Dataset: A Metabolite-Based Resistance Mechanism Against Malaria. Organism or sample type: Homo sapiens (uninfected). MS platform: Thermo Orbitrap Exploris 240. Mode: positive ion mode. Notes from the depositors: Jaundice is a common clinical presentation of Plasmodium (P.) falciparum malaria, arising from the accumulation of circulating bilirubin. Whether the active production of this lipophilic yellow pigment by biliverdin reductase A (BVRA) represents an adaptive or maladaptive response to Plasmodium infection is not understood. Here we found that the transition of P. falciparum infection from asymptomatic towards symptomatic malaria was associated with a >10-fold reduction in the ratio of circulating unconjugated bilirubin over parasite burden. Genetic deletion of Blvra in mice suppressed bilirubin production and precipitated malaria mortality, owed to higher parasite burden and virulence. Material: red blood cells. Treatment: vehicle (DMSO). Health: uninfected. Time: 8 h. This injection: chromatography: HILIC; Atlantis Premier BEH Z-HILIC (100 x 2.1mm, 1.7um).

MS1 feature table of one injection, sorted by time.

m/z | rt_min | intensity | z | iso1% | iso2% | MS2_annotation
74.0963 | 0.15 | 6.7e6 | - | - | - |
74.0963 | 0.18 | 8.8e6 | - | - | - |
74.0963 | 0.20 | 9.5e6 | - | - | - |
74.0963 | 0.23 | 1.0e7 | - | - | - |
74.0963 | 0.27 | 1.0e7 | - | - | - |
111.0915 | 0.29 | 6.7e5 | 1 | 6 | - | C6H11N2+
167.1540 | 0.35 | 8.1e5 | 1 | 12 | - | C10H19N2+
708.5103 | 0.72 | 2.5e6 | 1 | 47 | 11 |
60.0443 | 0.72 | 7.4e5 | - | - | - |
647.4576 | 0.73 | 1.3e6 | 1 | 48 | 9 |
680.4790 | 0.73 | 1.2e6 | 1 | 44 | 10 |
663.4524 | 0.73 | 5.9e5 | 1 | 46 | 10 |
350.3259 | 0.76 | 1.7e6 | 1 | 19 | - | C19H44NO4+
485.2686 | 0.76 | 7.0e5 | - | - | - |
432.2374 | 0.78 | 5.2e7 | 1 | 26 | 4 |
460.2686 | 0.78 | 4.7e7 | 1 | 28 | 4 |
415.2109 | 0.78 | 2.9e7 | 1 | 26 | 3 |
473.2638 | 0.78 | 3.8e6 | 1 | 29 | 3 |
453.1668 | 0.78 | 3.6e6 | 1 | 25 | 8 |
459.2481 | 0.78 | 2.8e6 | 1 | 31 | - |
486.2647 | 0.78 | 2.6e6 | 1 | 27 | 5 |
437.1927 | 0.78 | 1.7e6 | 1 | 25 | - |
458.2336 | 0.78 | 1.6e6 | 1 | 26 | 11 |
294.2271 | 0.78 | 1.4e6 | 1 | 11 | - |
488.2998 | 0.78 | 1.0e6 | 1 | 30 | - |
60.0443 | 0.78 | 9.0e5 | - | - | - |
281.1380 | 0.78 | 9.0e5 | 1 | 14 | - | C15H21O5+
500.3785 | 0.78 | 7.8e5 | 1 | 33 | - |
846.4407 | 0.78 | 5.8e5 | - | - | - |
442.3368 | 0.79 | 1.3e6 | 1 | 22 | 5 |
329.1491 | 0.79 | 9.1e5 | 1 | 28 | - |
277.2006 | 0.79 | 8.2e5 | 1 | 16 | - | C14H29O5+
254.1020 | 0.79 | 7.0e5 | - | - | - | C12H16NO5+
404.2063 | 0.79 | 6.5e5 | 1 | 22 | - |
171.1377 | 0.79 | 6.1e5 | - | - | - |
347.1597 | 0.81 | 2.8e6 | 1 | 19 | - | C18H23N2O5+
384.2951 | 0.81 | 1.6e6 | 1 | 21 | - |
269.1281 | 0.81 | 8.4e5 | 1 | 28 | - |
166.0860 | 0.84 | 5.8e6 | 1 | 11 | - | C9H12NO2+
212.0914 | 0.84 | 3.4e6 | 1 | 11 | - |
309.2268 | 0.84 | 2.1e6 | 1 | 17 | - | C15H33O6+
345.1440 | 0.84 | 8.3e5 | 1 | 19 | - | C18H21N2O5+
375.1545 | 0.84 | 7.6e5 | 1 | 19 | - | C19H23N2O6+
326.2533 | 0.84 | 6.9e5 | - | - | - |
184.0965 | 0.84 | 6.8e5 | - | - | - | C9H14NO3+
272.1126 | 0.84 | 6.7e5 | - | - | - |
377.1702 | 0.86 | 6.2e5 | 1 | 23 | - |
315.1335 | 0.87 | 1.0e7 | 1 | 18 | 1 | C17H19N2O4+
256.1176 | 0.87 | 9.3e6 | - | - | - | C12H18NO5+
251.1850 | 0.87 | 6.6e6 | 1 | 14 | - |
428.3726 | 0.87 | 4.8e6 | 1 | 25 | 4 |
224.0914 | 0.87 | 2.3e6 | - | - | - |
196.0965 | 0.87 | 1.2e6 | 1 | 9 | - | C10H14NO3+
242.1020 | 0.87 | 1.1e6 | - | - | - |
172.1329 | 0.87 | 1.1e6 | - | - | - | C9H18NO2+
400.3414 | 0.89 | 3.3e7 | 1 | 24 | 3 | C23H46NO4+
426.3571 | 0.89 | 2.1e7 | 1 | 28 | 4 | C25H48NO4+
424.3415 | 0.89 | 5.7e6 | 1 | 24 | - | C25H46NO4+
333.1439 | 0.89 | 3.6e6 | 1 | 17 | - | C17H21N2O5+
414.3571 | 0.89 | 1.8e6 | 1 | 29 | - | CAR 17:0, C24H47NO4 [M+H]+
393.1651 | 0.89 | 1.2e6 | 1 | 17 | - |
412.3414 | 0.89 | 6.4e5 | - | - | - | C24H46NO4+
372.3102 | 0.90 | 4.6e6 | 1 | 23 | - |
615.1786 | 0.90 | 4.1e6 | 1 | 34 | 7 |
398.3259 | 0.90 | 2.9e6 | 1 | 27 | - | CAR 16:1, C23H43NO4 [M+H]+
386.3259 | 0.90 | 2.8e6 | 1 | 23 | - | CAR 15:0, C22H43NO4 [M+H]+
301.1178 | 0.90 | 2.3e6 | - | - | - |
314.2168 | 0.90 | 1.7e6 | - | - | - | C13H32NO7+
406.3520 | 0.90 | 1.4e6 | 1 | 28 | - |
237.1693 | 0.90 | 9.6e5 | - | - | - | C11H25O5+
370.2946 | 0.90 | 6.2e5 | - | - | - | C21H40NO4+
298.1855 | 0.90 | 5.7e5 | - | - | - |
496.3390 | 0.92 | 3.8e7 | - | - | - | LPC 16:0, C24H50NO7P [M+H]+
130.1588 | 0.92 | 3.0e7 | - | - | - |
239.1485 | 0.92 | 1.8e7 | 1 | 10 | - |
318.2997 | 0.92 | 1.3e7 | 1 | 17 | - |
300.2012 | 0.92 | 1.2e7 | - | - | - |
274.2736 | 0.92 | 1.0e7 | 1 | 16 | - |
256.1751 | 0.92 | 6.7e6 | - | - | - |
361.1388 | 0.92 | 5.3e6 | 1 | 22 | - | C18H21N2O6+
344.2273 | 0.92 | 4.6e6 | - | - | - |
362.3259 | 0.92 | 4.3e6 | 1 | 20 | - |
283.1747 | 0.92 | 4.3e6 | - | - | - |
114.0911 | 0.92 | 3.7e6 | - | - | - |
388.2535 | 0.92 | 2.1e6 | - | - | - |
432.2796 | 0.92 | 2.0e6 | - | - | - |
198.0757 | 0.92 | 1.9e6 | - | - | - |
476.3058 | 0.92 | 1.4e6 | - | - | - |
277.1043 | 0.92 | 1.4e6 | - | - | - |
440.3363 | 0.92 | 1.3e6 | 1 | 28 | - | CAR 18:2;O, C25H45NO5 [M+H]+
258.0968 | 0.92 | 1.3e6 | - | - | - |
209.1380 | 0.92 | 1.3e6 | - | - | - |
456.3312 | 0.92 | 1.1e6 | - | - | - |
282.1907 | 0.92 | 1.1e6 | - | - | - |
391.1495 | 0.92 | 1.0e6 | - | - | - |
230.2475 | 0.92 | 1.0e6 | - | - | - |
319.1283 | 0.92 | 9.1e5 | - | - | - |
347.1231 | 0.92 | 7.5e5 | - | - | - |
564.3578 | 0.92 | 6.9e5 | - | - | - |
363.1545 | 0.92 | 6.7e5 | - | - | - |
438.3206 | 0.92 | 6.5e5 | - | - | - | CAR 18:3;O, C25H43NO5 [M+H]+
284.2063 | 0.92 | 6.0e5 | - | - | - |
170.1173 | 0.92 | 5.8e5 | - | - | - |
195.1223 | 0.93 | 2.0e7 | 1 | 7 | - |
217.1043 | 0.93 | 1.3e6 | - | - | - |
111.0915 | 0.95 | 1.3e6 | 1 | 7 | - | C6H11N2+
185.9831 | 0.95 | 1.2e6 | - | - | - |
184.9852 | 0.95 | 1.1e6 | - | - | - |
151.0962 | 0.95 | 6.6e5 | - | - | - |
194.1172 | 0.96 | 7.3e5 | - | - | - |
182.0808 | 0.96 | 7.0e5 | - | - | - | C9H12NO3+
79.0210 | 1.06 | 1.2e6 | - | - | - |
79.0210 | 1.09 | 3.5e6 | - | - | - |
79.0210 | 1.10 | 4.5e6 | - | - | - |
74.0963 | 1.10 | 3.0e6 | - | - | - |
79.0211 | 1.13 | 7.2e6 | - | - | - |
79.0210 | 1.15 | 9.0e6 | - | - | - |
74.0963 | 1.16 | 3.1e6 | - | - | - |
79.0210 | 1.18 | 1.4e7 | 1 | 0 | - |
79.0211 | 1.22 | 1.9e7 | 1 | 0 | 7 |
74.0963 | 1.26 | 4.0e6 | - | - | - |
79.0211 | 1.27 | 2.7e7 | - | - | - |
79.0210 | 1.30 | 2.6e7 | - | - | - |
79.0211 | 1.35 | 2.0e7 | - | - | - |
74.0963 | 1.38 | 4.2e6 | - | - | - |
332.3306 | 1.41 | 4.4e6 | 1 | 24 | - | C23H42N [M]+
304.2994 | 1.41 | 1.9e6 | - | - | - | C21H38N [M]+
400.3414 | 1.43 | 1.3e7 | 1 | 25 | - | C23H46NO4+
426.3571 | 1.43 | 7.1e6 | 1 | 25 | 4 |
258.0968 | 1.43 | 4.1e6 | - | - | - | C11H16NO6+
361.1389 | 1.43 | 2.3e6 | - | - | - | C18H21N2O6+
424.3415 | 1.43 | 1.8e6 | 1 | 28 | - | C25H46NO4+
428.3725 | 1.43 | 1.7e6 | 1 | 25 | - |
654.1315 | 1.43 | 1.2e6 | 1 | 43 | 32 |
212.0914 | 1.43 | 1.0e6 | 1 | 11 | - | C10H14NO4+
300.2012 | 1.43 | 9.8e5 | 1 | 14 | - |
386.3259 | 1.43 | 9.4e5 | - | - | - |
398.3258 | 1.43 | 9.1e5 | - | - | - | C23H44NO4+
414.3571 | 1.43 | 6.6e5 | - | - | - |
393.1651 | 1.43 | 6.3e5 | 1 | 21 | - |
79.0210 | 1.44 | 4.0e7 | 1 | 2 | - |
130.1588 | 1.44 | 7.7e6 | 1 | 11 | - |
239.1486 | 1.44 | 3.5e6 | 1 | 10 | - |
256.1751 | 1.44 | 1.4e6 | 1 | 8 | - |
284.2063 | 1.44 | 1.2e6 | 1 | 13 | - |
274.2736 | 1.44 | 5.9e5 | 1 | 19 | - |
195.1223 | 1.47 | 7.6e6 | 1 | 9 | - |
240.1802 | 1.47 | 3.5e6 | 1 | 10 | - |
68.4643 | 1.50 | 1.4e6 | - | - | - |
68.5758 | 1.52 | 1.2e6 | - | - | - |
79.0210 | 1.53 | 5.1e7 | 1 | 2 | 30 |
68.4643 | 1.53 | 3.1e6 | - | - | - |
700.1368 | 1.53 | 1.4e6 | 1 | 32 | 9 | C26H30ClF3N3O14+
707.2386 | 1.53 | 1.1e6 | 1 | 44 | 14 |
616.1755 | 1.55 | 9.3e7 | 1 | 40 | 8 |
614.1802 | 1.55 | 5.9e6 | 1 | 42 | - |
657.2022 | 1.55 | 2.3e6 | 1 | 36 | 9 |
79.0211 | 1.57 | 3.3e8 | 1 | 0 | 5 |
694.1895 | 1.57 | 3.2e7 | 1 | 40 | 6 |
361.1389 | 1.57 | 1.3e7 | 1 | 20 | - | C18H21N2O6+
123.0551 | 1.57 | 7.0e6 | - | - | - | C6H7N2O+
157.0349 | 1.57 | 5.0e6 | - | - | - |
201.1383 | 1.57 | 4.1e6 | - | - | - |
97.0394 | 1.57 | 3.4e6 | - | - | - | C4H5N2O+
80.0204 | 1.57 | 2.2e6 | - | - | - |
692.1941 | 1.57 | 1.8e6 | 1 | 36 | - |
77.1326 | 1.57 | 1.2e6 | - | - | - |
63.9976 | 1.57 | 1.1e6 | - | - | - |
175.0863 | 1.57 | 9.3e5 | - | - | - |
151.0963 | 1.57 | 8.8e5 | - | - | - |
61.0105 | 1.57 | 8.4e5 | - | - | - |
79.0210 | 1.58 | 2.2e8 | 1 | 0 | 7 |
496.3390 | 1.58 | 9.4e6 | - | - | - | LPC 16:0, C24H50NO7P [M+H]+
80.0243 | 1.58 | 6.6e6 | 1 | 10 | 4 |
522.3544 | 1.58 | 1.3e6 | - | - | - | LPC 18:1, C26H52NO7P [M+H]+
260.1853 | 1.58 | 1.0e6 | - | - | - |
525.3737 | 1.58 | 7.4e5 | - | - | - |
60.0443 | 1.60 | 7.8e5 | - | - | - |
79.0210 | 1.61 | 8.2e7 | 1 | 0 | - |
684.1628 | 1.61 | 1.5e6 | 1 | 40 | - |
168.0652 | 1.63 | 5.8e5 | - | - | - | C8H10NO3+
79.0210 | 1.64 | 6.5e7 | - | - | - |
293.1491 | 1.64 | 8.7e5 | 1 | 13 | - | C15H21N2O4+
102.1275 | 1.66 | 6.6e5 | 1 | 6 | - | C6H16N+
68.5758 | 1.69 | 7.1e5 | - | - | - |
81.0168 | 1.70 | 1.6e6 | - | - | - |
220.1175 | 1.74 | 2.0e6 | 1 | 10 | 2 | pantothenic acid, C9H17NO5 [M+H]+
79.0210 | 1.75 | 2.3e7 | - | - | - |
79.0210 | 1.78 | 2.1e7 | - | - | - |
783.2332 | 1.83 | 6.8e5 | 1 | 50 | 12 |
60.0442 | 1.84 | 8.2e5 | - | - | - |
168.0652 | 1.86 | 1.1e7 | 1 | 9 | 1 | C8H10NO3+
150.0547 | 1.86 | 2.4e6 | 1 | 9 | - | C8H8NO2+
293.1491 | 1.86 | 8.1e5 | 1 | 15 | - | C15H21N2O4+
246.1696 | 1.92 | 2.3e6 | 1 | 12 | - |
60.0442 | 1.92 | 8.2e5 | - | - | - |
176.0736 | 1.95 | 1.0e6 | 1 | 8 | 4 | C7H14NO2S+
180.0807 | 1.95 | 8.1e5 | 1 | 5 | 5 |
79.0210 | 2.12 | 8.9e6 | - | - | - |
302.1957 | 2.12 | 8.2e5 | 1 | 16 | - | C15H28NO5+
